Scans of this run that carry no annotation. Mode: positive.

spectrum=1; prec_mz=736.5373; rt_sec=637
m/z | intensidad
--- | ---
175.1291 | 2
454.2849 | 6
455.2857 | 3
458.2557 | 2
479.3461 | 1
673.4686 | 6
674.4688 | 1
707.1258 | 1
711.8141 | 2
718.5311 | 2
732.5600 | 2
733.2151 | 3
733.4724 | 8
733.5131 | 10
733.7134 | 5
733.9783 | 2
734.2171 | 3
734.3130 | 2
734.5126 | 6
734.9573 | 2
736.5363 | 100

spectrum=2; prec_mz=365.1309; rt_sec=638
m/z | intensidad
--- | ---
90.9756 | 10
105.0316 | 2
158.9642 | 8
226.9448 | 3
243.0944 | 5
365.1305 | 100

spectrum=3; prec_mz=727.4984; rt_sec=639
m/z | intensidad
--- | ---
255.1581 | 1
417.2163 | 4
419.2553 | 1
592.5197 | 5
593.5292 | 1
656.4685 | 1
657.4940 | 1
706.8024 | 4
707.1291 | 3
707.4677 | 2
707.8090 | 1
708.1945 | 1
723.5592 | 1
723.7878 | 2
724.5249 | 2
724.5682 | 3
725.1555 | 1
725.4800 | 5
725.5580 | 4
725.7988 | 2
725.9649 | 1
727.4965 | 100

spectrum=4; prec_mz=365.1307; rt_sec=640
m/z | intensidad
--- | ---
90.9764 | 11
105.0311 | 2
158.9617 | 11
226.9454 | 3
243.0956 | 8
363.2350 | 2
365.1309 | 100

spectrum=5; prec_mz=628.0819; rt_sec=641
m/z | intensidad
--- | ---
117.0904 | 2
315.1519 | 8
317.1679 | 100
318.1697 | 17
319.1761 | 3
331.2050 | 2
344.2515 | 2
345.1977 | 4
409.2615 | 3
438.2792 | 3
447.2873 | 5
467.3027 | 2
505.3275 | 3
563.3705 | 3
621.4094 | 3
625.4893 | 35
626.4941 | 18
628.0798 | 63

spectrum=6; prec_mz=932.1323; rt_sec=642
m/z | intensidad
--- | ---
505.3252 | 1
621.4056 | 1
737.4935 | 1
930.6238 | 6
932.1329 | 100

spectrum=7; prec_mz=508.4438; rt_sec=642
m/z | intensidad
--- | ---
386.3688 | 2
488.3493 | 2
488.4204 | 23
489.4226 | 9
490.4341 | 63
491.4352 | 34
492.4350 | 6
505.3262 | 2
505.4185 | 3
506.4280 | 24
508.4438 | 100

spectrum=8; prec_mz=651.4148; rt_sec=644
m/z | intensidad
--- | ---
335.1776 | 5
337.0555 | 7
337.1006 | 100
338.1042 | 26
383.2202 | 6
586.5027 | 12
587.5126 | 11
608.4074 | 48
609.4146 | 16
610.4131 | 7
628.7511 | 76
629.0339 | 8
629.0903 | 88
629.4204 | 43
629.7560 | 21
630.0852 | 7
647.4819 | 7
648.4337 | 16
648.4871 | 32
648.7826 | 5
649.4704 | 24
649.5257 | 22

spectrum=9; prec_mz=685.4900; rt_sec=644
m/z | intensidad
--- | ---
308.2886 | 3
398.1940 | 3
399.2116 | 4
401.2248 | 100
402.2294 | 28
403.2003 | 3
403.2411 | 16
404.2423 | 3
443.3449 | 2
549.4980 | 3
628.7567 | 4
681.9321 | 2
682.4731 | 3
682.5450 | 5
683.4108 | 7
683.5242 | 19
683.8983 | 5
685.4895 | 77

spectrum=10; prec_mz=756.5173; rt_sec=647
m/z | intensidad
--- | ---
416.3128 | 2
753.1980 | 1
753.5262 | 3
754.5480 | 3
756.5193 | 100

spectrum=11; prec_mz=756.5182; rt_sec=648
m/z | intensidad
--- | ---
753.4931 | 3
756.5203 | 100

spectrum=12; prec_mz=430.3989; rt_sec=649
m/z | intensidad
--- | ---
90.9772 | 4
95.0863 | 9
107.0852 | 3
109.0985 | 5
111.1133 | 4
119.0832 | 3
121.1007 | 5
135.1147 | 5
145.1007 | 3
147.1156 | 12
149.1327 | 8
158.9615 | 6
161.1313 | 13
163.1500 | 3
175.1462 | 6
201.1610 | 6
203.1734 | 3
243.2082 | 4
397.3770 | 7
398.3861 | 5
430.3994 | 100

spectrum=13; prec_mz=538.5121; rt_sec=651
m/z | intensidad
--- | ---
252.2664 | 12
253.2693 | 2
256.2619 | 2
264.2657 | 100
265.2693 | 25
282.2758 | 18
283.2787 | 3
520.5048 | 4

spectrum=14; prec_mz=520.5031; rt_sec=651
m/z | intensidad
--- | ---
252.2668 | 17
253.2723 | 3
264.2145 | 3
264.2658 | 100
265.2688 | 20
282.2762 | 22
283.2808 | 5
490.4948 | 2
504.4474 | 9
505.4532 | 5
517.3627 | 3
520.5015 | 4

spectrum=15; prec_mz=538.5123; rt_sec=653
m/z | intensidad
--- | ---
201.0875 | 2
252.2660 | 11
253.2691 | 2
264.2661 | 100
265.2695 | 24
266.2734 | 2
282.2766 | 18
283.2811 | 4
520.5007 | 2

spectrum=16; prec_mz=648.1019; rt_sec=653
m/z | intensidad
--- | ---
333.1984 | 1
337.1021 | 3
438.2866 | 1
621.4125 | 1
628.7515 | 1
629.0895 | 1
629.4264 | 1
645.4939 | 2
646.4947 | 1
648.1013 | 100

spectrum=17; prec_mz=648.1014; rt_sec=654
m/z | intensidad
--- | ---
337.1012 | 2
628.7573 | 1
629.0927 | 1
645.4948 | 1
646.5157 | 1
648.1016 | 100

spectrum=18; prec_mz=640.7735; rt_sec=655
m/z | intensidad
--- | ---
175.1306 | 14
313.1965 | 12
317.1690 | 56
380.2432 | 27
380.7456 | 15
389.2480 | 25
409.2636 | 30
409.7634 | 18
437.2752 | 13
438.2840 | 47
438.7849 | 22
447.2863 | 27
467.3077 | 34
467.8051 | 17
496.3244 | 18
496.8260 | 19
505.3312 | 16
525.3488 | 12
638.0869 | 84
638.4207 | 100
638.7565 | 60
639.0905 | 29

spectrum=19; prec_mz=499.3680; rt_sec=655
m/z | intensidad
--- | ---
90.9789 | 9
104.9925 | 8
133.0227 | 78
134.0262 | 5
151.0325 | 6
158.9622 | 18
226.9469 | 20
365.1284 | 6
411.3182 | 9
412.3254 | 5
439.3524 | 4
496.5677 | 19
497.3145 | 5
497.3709 | 3
497.4402 | 22
499.3688 | 100

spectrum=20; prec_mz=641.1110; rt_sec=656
m/z | intensidad
--- | ---
117.0901 | 24
317.1694 | 67
351.2227 | 18
371.2371 | 18
380.2426 | 34
389.2468 | 40
409.2627 | 47
409.7646 | 27
438.2842 | 43
438.7880 | 22
447.2872 | 39
467.3060 | 43
467.8082 | 22
496.3260 | 34
505.3302 | 23
525.3458 | 22
638.0860 | 92
638.4207 | 100
638.7559 | 56
639.0907 | 35
639.4313 | 18
639.5096 | 21

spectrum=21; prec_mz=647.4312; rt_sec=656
m/z | intensidad
--- | ---
317.1702 | 9
318.1715 | 4
333.1997 | 4
337.1004 | 20
380.2421 | 5
389.2477 | 6
409.2637 | 5
438.2822 | 4
447.2863 | 9
467.3033 | 5
467.8050 | 3
496.3245 | 4
505.3292 | 5
563.3728 | 5
621.4094 | 6
644.4876 | 6
645.4098 | 3
645.4706 | 8
645.4960 | 8
647.4303 | 100

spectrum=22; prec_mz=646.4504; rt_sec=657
m/z | intensidad
--- | ---
317.1696 | 100
318.1737 | 17
337.1021 | 55
371.2397 | 13
380.2424 | 25
389.2460 | 18
409.2636 | 20
438.2796 | 15
438.7841 | 15
447.2862 | 38
467.3035 | 23
467.8113 | 13
496.3231 | 14
505.3293 | 24
563.3683 | 28
621.4127 | 26
643.4846 | 67
644.4871 | 44
646.4580 | 17

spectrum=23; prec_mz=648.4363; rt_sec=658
m/z | intensidad
--- | ---
337.1020 | 1
648.4363 | 100

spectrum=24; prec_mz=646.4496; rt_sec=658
m/z | intensidad
--- | ---
117.0908 | 22
317.1694 | 100
318.1737 | 22
337.1016 | 47
371.2355 | 18
380.2428 | 32
389.2475 | 28
409.2632 | 35
438.2825 | 22
447.2867 | 37
467.3056 | 28
496.3245 | 28
505.3329 | 32
563.3765 | 30
621.4131 | 31
642.9108 | 20
643.4832 | 75
644.4858 | 39

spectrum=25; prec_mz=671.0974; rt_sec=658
m/z | intensidad
--- | ---
383.2163 | 2
387.2459 | 4
647.4321 | 4
647.7655 | 4
648.1019 | 90
648.4367 | 100
648.7705 | 68
649.1053 | 32
649.4431 | 10
649.7797 | 3
667.4459 | 4
667.6843 | 9
667.9341 | 9
668.1832 | 7
668.4401 | 4
669.4984 | 4

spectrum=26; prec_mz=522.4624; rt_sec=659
m/z | intensidad
--- | ---
502.4325 | 5
503.4397 | 2
504.4516 | 69
505.3929 | 2
505.4540 | 28
506.4587 | 5
519.4407 | 2
520.3348 | 2
520.4125 | 17
520.5761 | 7
522.4619 | 100

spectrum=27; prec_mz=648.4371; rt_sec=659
m/z | intensidad
--- | ---
337.1015 | 1
648.4368 | 100

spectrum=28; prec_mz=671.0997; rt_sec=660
m/z | intensidad
--- | ---
387.2469 | 4
388.2513 | 2
647.4384 | 3
647.7695 | 2
647.9766 | 3
648.1036 | 95
648.4383 | 100
648.7726 | 67
649.1049 | 30
649.4415 | 14
649.7728 | 4
667.4393 | 5
667.6846 | 10
667.7843 | 4
667.9375 | 11
668.1129 | 4
668.1862 | 7
668.4460 | 4
669.4953 | 4

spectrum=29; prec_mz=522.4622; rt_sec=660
m/z | intensidad
--- | ---
502.4403 | 3
503.4442 | 2
504.3912 | 5
504.4515 | 69
505.4560 | 30
506.4587 | 7
519.2694 | 1
519.3340 | 2
520.2828 | 1
520.3261 | 2
520.4128 | 26
520.5795 | 9
522.4631 | 100

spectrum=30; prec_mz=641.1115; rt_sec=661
m/z | intensidad
--- | ---
117.0907 | 46
157.1034 | 30
175.1322 | 34
186.1226 | 25
313.1969 | 44
351.2237 | 45
371.2377 | 31
380.2428 | 75
380.7435 | 26
389.2482 | 76
409.2654 | 95
409.7651 | 50
438.2857 | 100
438.7859 | 49
447.2875 | 89
467.3069 | 86
467.8080 | 39
496.3275 | 66
496.8310 | 36
505.3290 | 43
525.3470 | 42
638.4246 | 28

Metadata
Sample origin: Homo sapiens
Mass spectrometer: impact
Sample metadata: material: feces; method: C18 reverse phase, positive ESI, Bruker Maxis Impact; extract: methanol-water (1:1); clinical group: healthy
Dataset: SEED Grants - - Fecal
